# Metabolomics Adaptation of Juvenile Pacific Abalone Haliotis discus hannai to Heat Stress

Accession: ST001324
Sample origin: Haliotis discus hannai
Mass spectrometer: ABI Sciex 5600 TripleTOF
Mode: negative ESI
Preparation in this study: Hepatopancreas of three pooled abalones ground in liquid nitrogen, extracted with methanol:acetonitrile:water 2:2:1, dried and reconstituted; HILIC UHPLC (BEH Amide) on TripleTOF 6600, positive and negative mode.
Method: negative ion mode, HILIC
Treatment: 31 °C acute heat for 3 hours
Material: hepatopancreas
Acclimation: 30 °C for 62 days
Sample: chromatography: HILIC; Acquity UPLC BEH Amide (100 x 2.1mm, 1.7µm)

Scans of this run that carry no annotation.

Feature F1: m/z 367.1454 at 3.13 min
59.0129 100
82.0268 33
94.9767 33
100.0442 33
122.9784 100
124.0419 67
127.0811 33
144.0688 67
147.0784 33
155.0716 33
183.0725 33
202.9828 33
235.1077 33
271.1396 33

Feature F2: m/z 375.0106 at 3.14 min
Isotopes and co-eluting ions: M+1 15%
59.0129 17
61.9924 9
72.0151 4
74.0253 4
78.9182 4
79.9577 4
80.9712 4
94.9795 4
122.9721 4
173.0098 23
174.9988 4
217.0018 100
314.9649 4
375.0072 4

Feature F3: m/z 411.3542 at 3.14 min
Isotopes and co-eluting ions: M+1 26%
78.9231 25
79.9590 25
93.0175 21
103.0434 21
111.0387 21
122.9799 75
131.0821 50
167.0745 25
173.1115 50
217.0452 50
325.3266 50
351.2965 25
369.3033 100
375.0181 25

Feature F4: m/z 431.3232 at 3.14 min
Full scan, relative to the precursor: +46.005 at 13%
41.0149 17
59.0161 40
61.9880 40
122.9784 40
131.0805 80
140.9902 17
141.0987 17
173.1096 100
335.2253 20
351.2281 40
359.1443 20
369.2385 20
371.2584 20
389.2808 80

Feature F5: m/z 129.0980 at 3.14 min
41.0032 100
56.9838 100
68.9980 100
69.4692 100

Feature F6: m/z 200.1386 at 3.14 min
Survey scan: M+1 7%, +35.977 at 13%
41.0248 43
41.9990 50
59.0140 100
61.9891 100
79.9603 43
84.0191 43
95.9310 43
107.0590 43
111.0831 43
119.0426 43
128.1192 43
162.8474 50
164.8297 50
183.1087 50

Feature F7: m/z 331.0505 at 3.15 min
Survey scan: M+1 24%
59.0194 29
61.9891 33
65.0136 29
96.9633 67
122.9675 33
124.0044 33
135.0275 100
139.0049 33
195.0080 67
205.0604 33
221.1451 33
248.9785 33
259.1542 33
271.0818 33

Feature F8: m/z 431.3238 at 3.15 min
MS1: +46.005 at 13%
59.0118 67
61.9891 33
122.9815 33
131.0805 67
156.0777 67
173.1059 33
231.2045 33
241.0729 33
333.2214 33
341.1408 33
351.2386 33
353.2378 33
389.2725 100
390.0742 33

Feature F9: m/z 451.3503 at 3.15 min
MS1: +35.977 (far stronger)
59.0118 7
78.9556 7
79.9565 7
80.9169 17
94.9781 7
96.0108 7
122.9721 100
126.9037 7
132.8984 7
152.9909 9
391.0018 9
413.2597 9
433.1248 9
433.3003 9

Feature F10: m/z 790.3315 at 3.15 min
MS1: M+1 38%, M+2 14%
94.9247 100
209.0114 100
216.9914 100
256.0619 100
257.1379 100
367.1621 100
409.0140 100
451.3341 100
465.8875 100
502.6635 100
513.1879 100
522.8343 100
576.3204 100
608.0047 100

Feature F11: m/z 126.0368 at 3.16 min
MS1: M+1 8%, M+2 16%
40.0211 50
42.0017 100
59.0237 43
61.9958 43
65.0170 43
65.9997 50
69.0003 43
73.9721 43
81.9517 43

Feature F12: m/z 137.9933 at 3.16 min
45.9940 29
60.9688 8
61.9880 8
76.9691 29
77.9648 19
79.9590 100
80.9611 10
92.0227 8
94.0286 19
94.9781 10
99.9219 8
100.9289 8
108.0208 19
120.9639 10

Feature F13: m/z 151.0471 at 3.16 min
42.0017 33
42.9985 29
59.0118 100
65.0159 29
66.0329 29
77.0369 33
79.0568 33
79.9577 33
90.9286 29
92.0213 33
93.0351 29
94.9795 29
107.0517 29
108.0208 29

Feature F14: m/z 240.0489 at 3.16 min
42.0008 15
43.0169 5
45.9950 5
59.0183 5
61.9880 100
79.9552 10
80.9674 10
98.0220 15
124.0060 37
150.0158 10
158.9561 10
166.0190 10
222.0111 10
224.0258 15

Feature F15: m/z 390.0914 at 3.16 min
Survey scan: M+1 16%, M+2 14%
44.9950 8
59.0097 10
60.0157 8
61.9891 100
62.8841 8
63.9574 8
76.0239 8
96.9591 19
122.9753 10
133.0086 10
178.0759 29
210.9909 19
310.1277 10
327.1668 10

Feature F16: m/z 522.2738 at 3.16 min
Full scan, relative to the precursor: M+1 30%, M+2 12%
61.9902 5
78.9219 4
79.9615 4
92.9240 4
122.9643 5
140.0091 5
152.0000 10
214.0413 5
249.1759 10
281.2094 5
293.1856 20
297.2420 5
325.1973 100
486.1530 5

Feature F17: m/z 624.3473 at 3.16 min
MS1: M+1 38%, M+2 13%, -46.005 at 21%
79.9602 10
97.9636 10
122.9753 12
180.0335 24
293.1736 24
325.1999 48
446.0088 12
479.1909 12
505.2031 12
522.2593 24
542.3115 12
550.2667 100
564.2993 24
564.4262 24

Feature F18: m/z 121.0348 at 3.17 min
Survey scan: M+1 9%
41.0059 17
50.0044 17
59.0161 100
60.0222 20
61.0215 40
77.0369 20
78.0169 17
91.0224 20
92.0335 40
93.0365 60
95.0178 20

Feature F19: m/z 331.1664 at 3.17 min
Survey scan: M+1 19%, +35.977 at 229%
41.9944 43
43.0022 43
59.0172 100
61.9913 50
78.9144 43
79.9565 43
96.9577 50
135.9992 50
202.0349 100
221.1472 50
230.0627 50
248.9652 50
258.9326 50
271.0887 100

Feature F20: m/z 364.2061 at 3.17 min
59.0129 50
61.9947 50
74.0289 43
83.0507 50
100.0751 43
104.0358 43
115.0820 43
122.9768 50
126.9021 43
129.0962 43
130.0736 50
177.0479 50
244.0736 50
328.2328 100

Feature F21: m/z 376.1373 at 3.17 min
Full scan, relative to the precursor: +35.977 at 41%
59.0140 100
60.0233 43
61.9891 100
74.0301 43
79.9565 43
80.9662 43
92.9295 43
122.9721 50
124.9875 50
126.9021 100
173.0190 50
216.9997 100
218.0049 100
267.8843 50

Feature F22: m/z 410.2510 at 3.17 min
61.0215 29
61.9891 67
78.9182 29
80.9156 29
83.0507 29
86.0302 29
94.9808 33
122.9815 33
140.0041 33
164.0728 33
180.0221 33
213.1950 100
270.0138 33
321.0872 33

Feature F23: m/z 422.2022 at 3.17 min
61.9924 43
86.9739 43
98.0262 43
111.0076 43
120.0090 43
122.9768 50
127.0478 50
225.1799 50
274.0701 50
280.0300 100
340.0282 100
368.0108 50
372.1552 50
384.2096 50

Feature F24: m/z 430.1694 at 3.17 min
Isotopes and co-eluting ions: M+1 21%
59.0118 50
61.9891 100
122.9721 25
124.0060 50
127.0478 25
145.0437 50
174.0687 25
186.0527 25
194.0535 75
246.0932 25
248.1189 50
290.1185 50
334.2354 75
394.2067 50

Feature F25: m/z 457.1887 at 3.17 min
59.0172 11
61.9869 39
73.0275 11
79.9540 13
122.9768 26
124.9702 26
206.0052 13
217.0018 100
290.1208 13
292.9065 13
314.9125 13
328.1640 13
374.9936 13
395.9553 13

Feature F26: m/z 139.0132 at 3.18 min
59.0151 51
76.9691 13
78.9157 11
79.9577 100
80.9674 13
84.0153 11
96.9647 11
101.9238 11
121.0211 11

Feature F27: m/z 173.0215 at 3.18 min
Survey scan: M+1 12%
41.9999 29
57.0326 33
57.9779 29
59.0118 29
72.9975 29
76.9666 29
83.0481 29
96.0191 29
119.0258 29
129.9678 29
136.9350 100

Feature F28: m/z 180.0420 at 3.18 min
41.0149 3
59.0161 3
79.9590 100
80.9662 51
93.9742 3
98.0262 10
99.9276 3
106.9819 7
109.9986 7
120.0198 3
124.0107 3
135.0406 3
136.0042 13
150.0192 3

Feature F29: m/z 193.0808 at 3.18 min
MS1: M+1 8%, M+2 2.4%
41.0050 29
44.9959 33
53.0414 29
55.0194 67
59.0129 100
61.9902 67
71.0156 33
73.0299 33
77.0455 67
79.9603 67
85.0334 33
86.0054 33
121.0288 33
124.0044 33

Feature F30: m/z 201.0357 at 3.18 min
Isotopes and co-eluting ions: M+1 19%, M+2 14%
41.9999 3
59.0140 100

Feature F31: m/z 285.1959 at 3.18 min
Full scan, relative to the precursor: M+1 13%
59.0118 100
61.9902 2
79.9552 5
83.0533 7
122.9768 5
124.0138 2
143.0804 5
173.0190 2
181.0645 2
207.1606 5
225.0007 2
225.1547 14
229.0067 2
257.0118 2

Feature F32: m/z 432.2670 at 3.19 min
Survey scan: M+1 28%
45.9969 2
61.9880 100
122.9721 5
209.0866 2
248.1079 2
369.2250 2

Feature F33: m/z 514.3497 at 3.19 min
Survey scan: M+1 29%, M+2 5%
61.9880 100
299.2029 2
317.2085 2

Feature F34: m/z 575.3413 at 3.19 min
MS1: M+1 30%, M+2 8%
61.9858 7
79.9552 3
122.9737 100
317.2110 3
514.2804 3

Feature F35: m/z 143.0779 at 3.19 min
42.9966 43
57.0369 50
59.0161 100
60.9962 43
69.0388 50
71.0547 100
73.0503 43
80.9181 100
81.9542 43
87.0460 43
95.0507 43
97.0643 50

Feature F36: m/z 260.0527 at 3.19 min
45.9921 43
59.0151 50
61.9880 100
79.9615 50
80.9674 43
81.9606 43
82.9636 43
85.0411 43
96.9577 43
100.0428 43
106.9805 50
116.0413 50
203.8286 100
223.0782 50

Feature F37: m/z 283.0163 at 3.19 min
57.0369 17
57.9768 20
59.0161 80
61.9902 17
73.0275 17
80.9687 17
83.0494 17
89.0185 17
143.0216 20
157.0378 80
159.0571 100
201.0275 40
223.0761 40
241.0750 20

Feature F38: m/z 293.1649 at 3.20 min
59.0129 20
61.9858 60
119.0488 40
129.1010 100
135.0471 20
163.0412 40
180.0674 40
192.1145 20
208.0211 20
220.1473 20
221.1555 100
236.1064 60
249.1626 40
283.2681 80

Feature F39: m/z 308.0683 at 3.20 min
61.9880 100
63.9922 43
80.9143 43
86.9726 43
95.0151 43
99.0557 43
102.0473 43
121.0319 100
122.9815 50
124.0044 50
149.0157 50
180.0787 100
204.0494 50
223.0761 100

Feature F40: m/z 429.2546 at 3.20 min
59.0107 20
61.9880 17
96.0108 17
98.0220 17
122.9753 40
147.0443 20
217.0038 20
242.1782 20
264.9346 20
333.2291 60
351.2439 100
352.2375 20
369.2466 100
411.2167 20

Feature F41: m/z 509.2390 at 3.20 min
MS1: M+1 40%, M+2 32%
59.0161 25
78.9231 21
79.9603 21
122.9753 50
124.9687 25
297.1548 25
333.2188 50
337.1553 25
351.2518 25
369.2196 25
411.1740 25
441.1932 25
443.2234 100
473.2508 25

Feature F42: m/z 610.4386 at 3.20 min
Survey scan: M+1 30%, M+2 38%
79.9527 14
92.9308 16
100.0034 14
121.9396 14
122.9799 14
134.8969 14
157.9778 16
180.0259 16
335.1919 16
443.2263 33
446.1898 16
536.3587 100
550.2535 16
560.2706 16

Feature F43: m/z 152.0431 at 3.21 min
42.0063 21
45.9959 25
59.0172 50
60.0157 25
65.9427 21
79.9590 100
80.9687 25
106.9819 75
116.9042 21

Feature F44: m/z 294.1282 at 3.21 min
55.0215 21
59.0161 21
61.9924 25
63.9933 21
67.0174 21
75.9810 21
79.9552 50
100.0357 25
124.0059 100
130.0880 25
142.0501 25
180.0711 25
221.1450 25
222.1409 25

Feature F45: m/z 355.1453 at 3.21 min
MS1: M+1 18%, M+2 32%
59.0118 100
61.9902 67
78.9181 67
83.0097 67
101.0220 33
115.0548 100
122.9752 67
124.0059 33
140.9685 33
143.0350 67
159.0748 100
192.9646 33
205.0663 33
295.2392 33

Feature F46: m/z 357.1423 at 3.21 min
41.9990 29
59.0140 100
61.9858 29
63.9944 29
77.0381 29
78.9156 100
92.9267 29
94.9808 29
98.0234 33
115.0518 67
159.0783 33
192.9411 33
256.9801 67
297.2492 33

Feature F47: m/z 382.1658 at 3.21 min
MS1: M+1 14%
45.9959 2
59.0118 3
61.9880 100
71.9888 2
74.0216 2
74.9920 2
78.9169 2
94.9808 2
96.9577 2
101.0234 2
116.0715 2
122.9721 8
173.0892 3
338.0692 3

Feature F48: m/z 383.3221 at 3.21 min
59.0150 9
61.0193 8
61.9880 100
62.9878 9
94.9877 8
122.9690 9
131.0853 9
145.0301 9
152.9908 9
173.1058 27
207.0918 9
218.9250 9
297.3025 9
341.2860 18

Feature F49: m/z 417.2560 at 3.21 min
59.0140 50
61.9902 50
81.9567 43
102.0572 43
108.0120 43
122.9752 50
124.0137 43
124.9733 43
130.0832 43
137.9861 43
274.9314 50
285.1230 100
295.2706 50
356.9902 50

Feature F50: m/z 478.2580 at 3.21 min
79.9527 25
122.9721 25
124.0106 100
124.9718 21
126.9021 21
132.9421 21
143.0518 25
155.0943 21
180.0390 21
181.0266 50
181.1665 21
281.2494 75
295.9641 25
335.9769 25

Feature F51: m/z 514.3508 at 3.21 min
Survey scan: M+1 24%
61.9891 100
317.2184 2
478.2223 2

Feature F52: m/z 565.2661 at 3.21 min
61.9880 100
111.9467 29
112.9541 67
115.0608 29
116.9710 29
122.9721 29
165.9773 29
167.0617 29
173.9148 29
400.8808 33
467.2168 67
504.9881 67
505.1050 33
514.2961 100

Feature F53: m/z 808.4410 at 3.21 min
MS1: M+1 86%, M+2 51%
119.9351 21
180.9415 21
207.9521 21
291.0790 21
355.9607 21
361.0001 21
462.1155 21
467.2411 25
483.2817 21
698.3837 50
728.3911 100
748.2967 25
748.9235 25
772.3948 50

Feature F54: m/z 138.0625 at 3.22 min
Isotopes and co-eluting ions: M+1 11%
42.0035 50
44.9978 43
45.9978 100
66.0374 50
77.9672 50
79.9615 100
80.9649 50
92.0267 43
93.9809 50
100.9274 43
108.0295 50
122.0249 43
123.0329 100

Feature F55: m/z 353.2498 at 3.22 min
59.0161 100
61.9891 43
79.9577 50
85.0281 43
88.0386 43
98.0220 43
122.9737 100
124.9686 43
126.9116 100
130.0495 43
135.0356 43
173.0578 50
291.2373 100
335.1995 50

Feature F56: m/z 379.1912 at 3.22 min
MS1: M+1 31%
59.0150 100
61.9891 33
115.0503 100
122.9737 67
124.0106 33
130.0495 33
154.9141 33
159.0748 33
162.9998 67
165.0101 33
220.9946 33
229.0087 33
270.9405 33
319.0281 33

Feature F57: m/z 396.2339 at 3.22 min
61.9869 67
63.9989 29
106.9877 29
109.0162 29
122.9737 100
131.0788 33
152.0727 29
156.0303 29
159.9658 29
171.0761 29
177.0160 29
178.9903 29
199.1667 100
204.0332 33

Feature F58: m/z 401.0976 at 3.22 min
59.0161 13
61.9913 9
78.9156 4
79.9590 13
80.9156 9
94.9822 9
122.9768 100
149.0911 4
152.9526 4
158.9614 4
236.9925 4
247.0133 4
313.0945 9
318.9980 4

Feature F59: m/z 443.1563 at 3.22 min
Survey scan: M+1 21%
59.0150 16
61.9891 21
64.9706 5
71.0109 5
79.9565 16
93.0365 5
94.9781 11
110.0207 5
122.9768 100
123.1576 5
129.0738 5
217.0100 11
365.1801 5
399.2084 5

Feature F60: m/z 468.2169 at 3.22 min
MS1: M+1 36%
61.9902 67
78.9181 29
79.9602 29
98.0261 29
122.9768 67
129.0642 29
134.8871 29
134.9931 29
187.0834 33
200.0503 100
372.1334 33
406.1738 33
408.2838 33
468.2106 33
